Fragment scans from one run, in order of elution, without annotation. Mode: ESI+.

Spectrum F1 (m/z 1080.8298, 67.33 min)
430.4500 406
603.2886 118
605.4606 176
742.5348 462
752.3875 284
776.8849 270
814.6919 260
893.0731 280
895.8870 403
897.8555 752
924.6659 116
1019.0963 515
1020.9633 507
1021.9005 964
1036.2271 297
1038.0582 969
1044.2620 414
1063.2128 999

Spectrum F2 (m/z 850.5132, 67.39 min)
184.0759 38
214.2542 40
281.0598 32
319.8947 53
387.1101 64
512.4069 47
568.6824 152
575.5436 175
576.5056 999
591.4545 100
651.5278 72
708.6162 134
730.3663 38
790.3854 71
791.4109 207
807.2837 60
831.6316 50
833.0405 112

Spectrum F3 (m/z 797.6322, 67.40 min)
197.0895 999
198.0393 385
265.3238 189
355.3602 204
368.4367 204
601.6945 196
617.0900 454
617.8083 597
635.8120 349
647.5653 264
656.7202 293
687.5709 253
701.5444 298
715.6681 514
741.6204 278
765.6790 486
767.6488 194
779.6431 704

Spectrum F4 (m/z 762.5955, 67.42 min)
184.0894 999
269.1497 198
367.1241 197
368.0257 160
382.1891 221
396.4603 165
421.1092 175
496.3701 167
510.2805 343
517.3862 160
550.3888 223
565.9769 251
579.5376 256
587.5835 209
622.5416 176
690.5732 315
729.1438 299
745.0883 370

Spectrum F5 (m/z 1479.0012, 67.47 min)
95.0854 69
109.1011 33
121.1012 35
135.1167 33
176.9925 42
195.0022 22
256.9586 111
265.2523 65
266.2552 25
274.9690 999
275.9716 36
577.5167 33
578.5225 34
601.5186 205
602.5223 166
603.5347 207
604.5386 152
1297.2606 36

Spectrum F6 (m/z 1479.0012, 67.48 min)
577.6706 52
601.6155 353
602.5927 183
603.6152 371
604.6761 193
627.5634 50
628.7843 47
851.6106 189
852.6578 124
853.6223 39
859.6495 72
875.5149 911
876.5302 548
877.5366 999
878.5466 559
900.8271 55
901.5897 219
902.5377 113

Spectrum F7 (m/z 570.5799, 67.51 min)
135.1762 188
180.0642 86
215.1249 143
265.0322 384
283.1692 63
308.9949 104
333.3300 141
403.2831 72
419.4582 189
457.4818 86
481.9438 222
509.5050 132
511.9350 143
527.3697 320
552.5841 564
553.7037 142
570.5750 999

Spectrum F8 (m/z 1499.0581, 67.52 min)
849.4478 257
872.5983 280
873.4835 670
874.4670 400
875.5953 329
876.6027 351
877.5189 556
878.6517 275
894.6897 389
895.5435 445
896.5414 471
897.5475 473
898.6149 327
899.5396 999
900.6144 330
921.5431 251
923.6473 819
924.6476 452

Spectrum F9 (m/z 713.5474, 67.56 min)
154.1248 73
197.1265 999
301.1085 65
440.4097 104
495.4580 81
496.4807 70
503.5144 72
507.3884 99
509.4255 66
517.5798 249
521.5402 82
617.6104 69
630.5872 80
631.5233 136
681.6112 247
695.0303 104
695.7043 155
696.6415 124

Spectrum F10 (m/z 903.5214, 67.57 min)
871.6162 999

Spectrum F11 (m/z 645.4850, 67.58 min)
197.0298 999
203.1490 42
217.1588 41
237.0800 67
271.2127 49
393.4676 51
435.3340 101
449.4363 131
461.3915 112
467.3705 54
509.3860 58
521.4462 47
535.4363 88
549.4273 101
563.5251 99
589.5186 38
613.4952 245
627.4974 227

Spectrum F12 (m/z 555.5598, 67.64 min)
213.0329 218
217.1714 125
237.0564 156
269.1557 82
275.0588 229
290.9589 33
313.1319 130
410.3502 59
447.5254 166
482.5206 250
483.5290 999
509.3490 58
524.4790 125
537.5272 175
538.5997 272
539.4444 205
547.7436 325

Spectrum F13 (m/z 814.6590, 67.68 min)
184.0786 208
197.1024 191
198.1241 139
392.2584 136
438.5204 70
443.4066 86
476.4251 74
591.4780 72
608.3796 78
629.6147 441
652.8821 121
672.5465 123
673.5853 824
674.8467 80
771.5345 999
772.5442 260
796.6793 320
797.7346 867

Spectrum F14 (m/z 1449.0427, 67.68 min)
575.5424 255
598.5814 657
626.5315 622
847.5934 376
850.5809 428
851.4562 416
852.5052 295
853.5610 328
857.5861 354
870.8950 356
871.5673 387
873.1233 999
874.5455 668
876.6530 312
898.5023 872
899.6160 267
1430.5554 356
1449.0560 596

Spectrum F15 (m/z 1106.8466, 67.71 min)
423.2779 28
496.3740 43
526.6949 242
530.7758 65
543.6312 21
616.8130 157
804.5532 150
820.8073 241
831.6206 25
895.4456 137
923.7469 80
971.7501 159
973.7445 119
1033.2902 94
1079.4634 999
1082.4692 107
1089.1702 195

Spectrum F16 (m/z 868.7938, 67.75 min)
405.2008 206
431.3476 728
457.4082 117
493.4168 158
549.3997 320
584.3517 227
616.6526 346
627.6027 311
654.8680 399
685.3892 251
717.8177 54
770.6132 424
771.7047 446
788.3767 177
826.5469 276
848.9357 219
852.0372 999

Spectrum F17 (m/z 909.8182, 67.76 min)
283.1645 263
341.3274 202
510.6165 352
559.3226 183
561.7290 222
627.4520 205
636.0582 263
649.7660 999
650.6739 289
786.6506 255
802.7854 183
846.6898 413
850.8402 211
863.8182 191
881.0637 469
891.9950 524
893.0116 675
895.7826 251

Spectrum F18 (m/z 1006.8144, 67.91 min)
264.3325 610
266.2999 317
549.5303 242
560.2386 379
588.6656 849
604.4720 268
605.9841 263
606.7605 509
614.6877 313
616.6796 447
653.7266 303
775.6200 361
935.2075 379
951.7120 999
961.9445 251
970.0348 254
987.9675 457
989.0533 663

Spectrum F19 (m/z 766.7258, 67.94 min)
441.4164 50
442.4241 51
485.3429 25
512.5137 26
559.3737 37
560.3875 99
620.4508 29
625.5310 135
664.7224 35
668.6101 57
695.2488 54
706.4648 49
708.7041 63
723.4702 66
730.6553 29
748.6246 209
757.2776 35
766.7230 999

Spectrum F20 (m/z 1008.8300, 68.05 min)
238.2990 224
437.4177 202
602.6064 286
608.5875 190
681.5229 327
711.6979 298
729.5876 218
753.4335 210
757.8871 265
937.8794 200
951.0881 231
951.8649 781
962.1306 245
972.1583 496
979.0839 221
990.1204 999
990.9591 920
991.8900 429

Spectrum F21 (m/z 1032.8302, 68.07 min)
478.4428 104
504.4724 343
611.3932 92
614.5541 98
616.7018 155
703.5173 289
704.3922 220
750.6194 115
768.6818 999
794.6741 220
803.4136 132
848.7762 172
849.8708 248
972.7754 400
973.9113 294
999.7935 171
1000.5264 138
1016.1029 121

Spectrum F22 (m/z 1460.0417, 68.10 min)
752.4370 355
837.8409 828
849.5250 788
851.6167 999
853.7427 640
880.5863 438
882.4364 601
883.5372 809
885.5878 572
897.5084 389
961.6000 647
1220.0233 363
1255.2568 390
1397.5042 440
1416.9080 367
1441.1965 737
1442.3020 841
1443.0012 364

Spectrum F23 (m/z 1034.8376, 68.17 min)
265.2570 203
354.3344 213
479.3458 189
588.5909 272
602.5529 407
607.6293 209
617.7084 366
721.7832 242
730.5848 356
767.5343 283
770.6779 303
913.8962 253
950.0771 240
993.1901 225
1002.1105 238
1005.2443 504
1017.0150 999
1018.0914 323

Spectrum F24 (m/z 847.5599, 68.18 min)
339.2685 469
353.3581 194
367.2900 646
381.4033 252
395.3478 757
409.3481 324
423.3900 999
437.4301 115
453.4187 111
479.4475 166
481.4572 73
507.5004 147
521.4749 63
535.4921 88
549.5004 71
563.5592 98
595.2510 51
775.7820 155

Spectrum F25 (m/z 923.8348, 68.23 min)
241.2629 136
439.4842 111
538.6722 82
541.6388 86
568.6240 83
609.9465 109
627.5853 70
649.4680 999
650.5038 236
696.5585 68
795.8477 87
801.5579 120
859.8573 114
878.1627 117
881.9342 80
903.4558 142
906.4003 126
910.9844 68

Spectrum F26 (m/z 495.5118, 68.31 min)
215.1947 181
257.3077 269
271.1390 258
285.2036 290
299.3482 316
313.3096 363
327.4017 314
341.2810 423
355.4044 397
369.4381 325
383.3665 460
397.4570 353
411.4800 245
423.4456 155
425.4889 232
439.1822 999
440.1967 178
475.4691 164

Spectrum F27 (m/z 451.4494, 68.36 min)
181.1856 24
359.3537 55
377.4006 166
379.3284 88
397.3648 999
433.4245 61
434.3665 21

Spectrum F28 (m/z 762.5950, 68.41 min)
184.0002 999
185.0513 90
185.9492 21
621.4647 25
719.6019 32

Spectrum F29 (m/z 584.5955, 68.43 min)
247.2658 515
263.3087 446
356.1022 254
395.0877 187
397.0728 762
458.0146 300
473.6918 175
528.4858 179
529.2117 202
531.6357 200
556.6840 558
560.0189 327
566.3246 949
567.6747 999

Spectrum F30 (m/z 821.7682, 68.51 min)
103.0302 83
158.9412 94
164.1034 112
167.9807 126
168.8675 112
178.7974 97
184.0730 999
185.0804 100
426.3920 98
543.5692 93
551.0885 101
589.1387 85
750.4814 100
783.9692 109
785.7112 136

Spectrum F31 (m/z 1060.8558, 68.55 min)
124.9999 45
184.0733 999
185.0769 171
186.0776 36

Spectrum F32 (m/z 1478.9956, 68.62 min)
95.0855 83
109.1012 43
121.1010 33
123.1167 25
135.1162 32
176.9925 33
195.0028 29
256.9586 112
265.2531 59
274.9691 999
275.9727 44
577.5191 37
578.5209 27
601.5184 190
602.5220 157
603.5339 191
604.5375 150
1297.9543 34

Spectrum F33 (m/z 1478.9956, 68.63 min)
577.5060 53
601.5538 296
602.5222 135
603.5398 337
604.6353 138
627.6231 36
851.5466 164
852.6167 81
857.4899 41
874.6448 53
875.5249 948
876.5330 387
877.5353 999
878.6053 348
879.5790 44
900.5280 39
901.5128 189
902.5072 84

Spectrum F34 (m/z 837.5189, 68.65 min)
339.9242 128
340.9962 43
362.4120 23
445.4720 145
446.4315 538
462.8217 27
464.4590 999
653.4884 190
761.5815 52
791.6121 122
819.6466 22
820.7432 50
821.6145 155

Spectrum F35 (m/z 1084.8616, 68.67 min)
457.3736 108
616.7352 118
671.8158 98
756.6519 92
794.6571 94
798.5391 103
802.5680 326
804.7686 273
820.7162 999
832.5984 125
840.7126 90
901.7841 355
944.0941 94
1025.0283 143
1025.9121 702
1041.9907 108
1056.5378 169
1066.9650 913

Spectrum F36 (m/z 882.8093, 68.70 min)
213.1819 157
335.3463 166
386.3728 220
493.5754 146
504.0960 382
664.6034 338
668.4369 124
701.8834 138
740.3346 187
784.6749 239
795.5809 285
822.9082 155
824.8203 165
828.9701 184
839.7632 160
864.7697 999
865.7411 574
874.1414 323

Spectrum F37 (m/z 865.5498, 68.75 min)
197.0766 495
241.2533 503
311.0957 454
355.9389 507
458.9463 666
488.5228 679
507.4428 602
517.3431 417
523.4374 755
538.6582 549
581.2922 611
586.6331 610
622.5457 620
688.8843 779
696.6984 424
749.5018 678
778.6576 519
848.0908 999

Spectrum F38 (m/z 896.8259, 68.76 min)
208.1890 284
598.8416 232
601.7009 448
617.3987 270
623.6193 304
642.7461 389
686.8044 371
713.5002 512
728.8517 188
756.7283 579
777.6898 178
799.9109 465
837.8201 807
853.0035 442
861.7855 251
868.9420 198
877.9028 999
879.1971 915

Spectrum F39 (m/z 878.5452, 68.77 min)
276.8574 91
382.4552 72
383.7247 66
437.4801 59
498.5458 87
538.6506 79
547.6698 44
548.5695 45
595.6354 86
599.7166 80
603.5510 68
604.6926 999
638.4755 67
722.6926 91
754.5647 76
806.7373 54
859.9376 124
869.0739 206

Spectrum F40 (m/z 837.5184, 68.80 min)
277.2741 26
305.3090 23
340.0414 156
445.5054 527
463.5339 999
652.6025 76
820.4114 212

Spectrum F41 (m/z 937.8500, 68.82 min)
432.0924 104
487.9811 126
561.2065 97
655.7101 94
685.2363 156
685.8634 99
701.5559 101
741.2211 107
804.8745 83
826.2126 94
845.7098 98
874.6281 83
891.8004 132
894.7104 109
909.3215 666
918.9476 165
919.9568 999
920.9175 188

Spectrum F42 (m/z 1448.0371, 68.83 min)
549.5201 236
578.5557 399
601.5063 218
823.5127 487
826.7194 332
846.6030 257
849.5742 402
850.5974 512
851.5999 579
852.6598 285
871.3868 314
872.6034 545
873.6084 240
874.5968 999
878.6473 209
899.6029 411
900.6110 473
1430.1825 284

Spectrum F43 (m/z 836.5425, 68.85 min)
183.9431 85
387.3680 84
500.1478 30
508.3723 112
523.6034 39
550.4288 42
551.6124 81
649.7030 21
651.6230 999
694.6108 22
737.7147 66
776.6323 41
800.7996 60
819.0505 114

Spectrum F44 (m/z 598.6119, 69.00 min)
185.2352 325
263.2095 252
307.1147 824
311.3170 759
312.3520 999
314.3840 357
317.2356 460
431.4989 903
497.1801 262
525.2817 431
542.0056 575
563.1876 918
570.6188 507
579.0464 489

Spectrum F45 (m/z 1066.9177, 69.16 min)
416.3499 97
443.8975 136
456.4410 98
537.6007 143
666.7818 123
774.7070 104
800.4963 205
926.1284 94
936.8757 102
965.1986 109
979.3722 88
984.0736 134
1005.0950 89
1007.3702 151
1023.0499 158
1023.9147 123
1031.1729 312
1049.0800 999

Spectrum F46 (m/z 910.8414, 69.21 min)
335.0912 350
465.2806 251
478.4437 170
479.3627 132
514.5209 140
625.7998 385
627.4365 298
628.3987 169
640.6620 336
670.3763 154
756.8767 227
825.8588 145
828.9045 216
845.8961 226
868.2728 210
892.2262 751
893.0073 999
893.9407 456

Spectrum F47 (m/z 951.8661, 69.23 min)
569.6100 95
571.4939 92
621.6218 720
622.6157 990
623.5770 661
645.4908 335
646.6056 999
647.6052 562
648.5757 291
693.6044 171
694.5571 517
695.6302 286
696.6073 247
892.8113 119
893.8577 96
896.1156 88
933.6016 732
934.3090 143

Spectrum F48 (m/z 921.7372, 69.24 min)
283.2759 679
295.2638 345
568.8651 614
639.2324 925
650.5818 448
670.1711 309
683.6688 394
757.6528 455
762.7228 620
830.1481 308
834.8175 748
861.6542 656
864.3027 524
883.0483 297
903.0361 309
903.9216 999
904.6538 617
909.4639 513

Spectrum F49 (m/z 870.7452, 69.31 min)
372.3700 121
523.5463 199
524.5751 999
525.5762 727
575.5745 289
597.6148 161
598.6320 184
599.6572 137
630.6791 121
631.8956 225
771.8167 191
779.0680 148
798.9207 129
827.2281 130
841.9792 227
852.7102 389
853.7997 941
854.6311 214

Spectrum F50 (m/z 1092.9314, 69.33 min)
395.3896 110
423.4572 135
465.5571 81
521.5941 75
651.7581 117
658.8085 92
666.3644 81
931.3859 97
946.1041 102
950.9437 170
951.9006 90
1005.1788 77
1032.6300 174
1034.2306 112
1051.3984 145
1059.0792 78
1075.0936 999
1083.7620 83

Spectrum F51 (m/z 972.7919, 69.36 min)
339.3257 97
340.3119 93
624.6169 83
625.6281 425
626.5239 999
627.5221 933
628.6277 72
649.5778 122
650.5593 304
651.5972 378
672.6687 64
673.5789 73
698.5205 78
699.6151 61
937.8528 94
939.6312 70
954.8459 147
955.8652 822

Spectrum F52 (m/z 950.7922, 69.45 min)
351.2118 63
621.5093 999
622.5118 402
623.6033 147
645.5549 790
646.5139 349
647.6125 99
693.5378 577
694.5586 285
695.5703 65

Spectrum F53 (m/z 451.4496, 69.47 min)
205.0650 33
223.1901 25
265.1120 23
359.4452 66
361.3758 38
377.3489 222
379.3324 153
397.3831 999
398.0481 35

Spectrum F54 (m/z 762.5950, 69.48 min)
184.0344 966
294.3067 422
339.2678 213
379.3433 279
423.6670 230
452.4468 237
467.2159 232
472.5472 398
609.2246 295
621.6086 419
678.7344 207
688.3458 277
707.6299 310
719.2996 779
727.8090 521
730.6702 268
744.8491 999
753.5411 418

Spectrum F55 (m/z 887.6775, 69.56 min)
702.7385 559
869.8318 999

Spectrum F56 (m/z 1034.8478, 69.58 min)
264.2202 999
265.2122 532
531.6115 88
586.7168 425
587.6934 668
588.7197 294
589.6361 163
604.7120 176
605.7466 150
614.7268 514
615.7062 818
616.6306 413
617.7690 234
632.5889 120
633.7076 310
634.6036 194
1015.9872 100
1016.9645 139

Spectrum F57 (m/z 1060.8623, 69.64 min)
264.2356 516
265.3191 270
612.7062 308
613.7026 568
614.6622 650
615.7281 175
616.8584 118
631.6928 199
632.6379 109
711.7250 126
729.5559 120
730.5394 131
731.5098 140
732.4735 308
804.4767 101
925.8525 999
927.8103 367
1042.9641 198

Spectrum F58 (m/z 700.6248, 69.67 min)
364.3185 35
390.3323 37
427.3515 24
601.9789 28
602.6734 79
603.7211 20
640.6019 30
655.4092 31
658.3855 30
659.3333 28
664.7319 21
681.9146 33
682.8176 282
683.6284 999

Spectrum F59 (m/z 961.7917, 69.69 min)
309.2136 403
371.4258 494
465.4597 529
479.5346 427
499.3866 514
564.9476 453
709.5215 522
827.1047 589
838.5660 520
880.4125 910
901.0741 999
908.1479 564
916.0741 415
924.8501 773
926.9911 439
942.8312 426
944.5841 420
952.0667 504

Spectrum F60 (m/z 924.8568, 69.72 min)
351.3585 26
597.5431 251
598.6099 93
599.5400 63
621.5309 999
622.5411 440
643.5549 37
644.6139 21
645.5211 164
646.5309 71
669.5203 469
670.4684 249
671.6718 21
907.9706 24

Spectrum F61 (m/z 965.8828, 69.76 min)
309.2028 213
485.5660 450
551.3381 192
581.4993 224
657.5972 561
710.8007 199
713.3898 230
794.1483 287
803.8843 341
815.4518 212
861.7811 230
881.5503 195
922.2389 375
924.0859 248
936.7325 289
946.9181 798
947.8705 999
956.5890 308

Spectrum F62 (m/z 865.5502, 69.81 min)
339.9967 140
473.4940 685
491.5085 999
492.1521 53
848.4945 205

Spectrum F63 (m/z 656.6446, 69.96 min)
213.0837 297
214.0825 125
228.1661 153
241.1843 258
242.1364 288
341.3044 179
371.2904 122
372.3424 239
439.3347 221
452.5508 488
453.3819 701
466.5522 257
467.4758 326
479.5017 190
480.5042 576
481.5585 999
638.6085 606
639.6461 378

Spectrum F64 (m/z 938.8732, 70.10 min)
309.3359 374
375.4470 369
516.5374 299
631.5096 457
654.6041 501
655.6571 309
660.4818 289
682.4916 505
685.4502 323
699.6919 290
713.9177 310
841.0312 376
867.8920 978
880.9058 326
897.2230 476
920.0010 999
921.5658 771
923.4490 313

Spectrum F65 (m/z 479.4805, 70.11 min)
321.3368 20
389.4675 48
405.3847 161
406.7057 31
425.4865 999
426.4671 114
461.4814 47

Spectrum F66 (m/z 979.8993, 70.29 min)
628.7661 24
649.5658 430
650.5665 999
651.5604 298
652.5962 75
673.6637 189
674.5980 425
675.5763 173
676.6555 28
693.5154 303
694.5342 687
695.5345 265
696.6312 65
961.9503 26
962.8945 31

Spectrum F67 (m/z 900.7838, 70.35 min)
351.1682 138
551.5551 99
552.5690 22
553.5428 67
554.5198 70
555.5056 30
573.4989 545
601.5327 20
623.5370 57
626.5946 26
627.5019 24
645.4949 999
883.7950 152

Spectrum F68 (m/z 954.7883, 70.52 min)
351.2656 19
625.5206 157
626.5292 90
627.6081 46
645.4943 66
646.5927 45
649.5328 558
650.5970 264
651.5789 57
669.5127 312
670.5913 178
671.5215 105
672.5073 40
673.4880 38
674.4790 19
697.5319 40
698.5330 34
954.7850 999

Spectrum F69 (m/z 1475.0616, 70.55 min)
575.5588 364
576.6022 330
603.5659 241
625.6720 305
626.5245 273
849.5011 577
850.5044 694
853.5553 213
871.5557 695
872.4906 640
873.5740 276
874.4919 280
876.5321 258
877.4998 379
878.6676 338
898.6530 290
899.4906 999
900.5703 777

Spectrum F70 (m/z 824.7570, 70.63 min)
523.4571 81
524.5399 302
525.5050 230
549.5411 210
550.5470 750
551.5399 999
552.5330 503
553.5287 543
577.6195 38
578.5892 200
579.5849 253
807.1689 55
807.7939 196

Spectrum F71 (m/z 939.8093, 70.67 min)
351.2451 286
419.5155 225
433.3836 235
552.6282 191
613.7039 999
623.6290 227
645.5513 680
656.7203 363
658.5451 537
659.6992 229
684.6115 567
685.5781 436
699.6191 226
852.8275 286
881.9177 210
884.8330 218
922.0979 947
922.8479 709

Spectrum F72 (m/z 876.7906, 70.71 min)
551.5781 55
552.5657 54
553.6179 56
573.5444 215
575.5710 166
576.5624 692
577.5842 836
578.5786 456
579.5712 489
601.6710 127
602.5637 392
603.5801 538
604.5385 189
605.5518 257
621.5222 522
841.8054 113
859.1356 56
859.8152 999

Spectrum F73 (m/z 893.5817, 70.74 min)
237.2033 67
242.9207 91
327.2154 91
339.3045 77
367.3069 135
473.7685 75
559.6875 114
565.5994 999
611.9294 211
623.6383 252
636.7419 90
637.6743 264
715.8721 77
723.5897 111
853.1145 86
864.2985 108
875.8185 420
880.1584 65

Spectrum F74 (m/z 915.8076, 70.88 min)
378.4387 441
391.2632 769
463.4859 468
464.2579 374
479.5066 512
565.6296 463
587.6219 578
611.4148 658
744.8514 708
753.7156 483
819.2104 325
819.8746 888
862.6367 509
871.1310 388
874.8969 755
878.0525 416
897.9850 999
898.7083 347

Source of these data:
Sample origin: Mus musculus
Acquired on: LTQ Orbitrap Velos
Preparation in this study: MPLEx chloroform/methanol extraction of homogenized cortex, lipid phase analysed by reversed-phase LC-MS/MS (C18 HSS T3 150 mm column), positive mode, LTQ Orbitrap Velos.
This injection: treatment: West Nile virus E218A mutant; strain: C57BL/6J; time: 2 days; method: LC-MS/MS lipidomics, positive mode, C18 150 mm; material: brain cortex; extract: MPLEx chloroform/methanol, lipid phase
Project: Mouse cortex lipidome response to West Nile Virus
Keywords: omics, lipidomics, WNV
Accession: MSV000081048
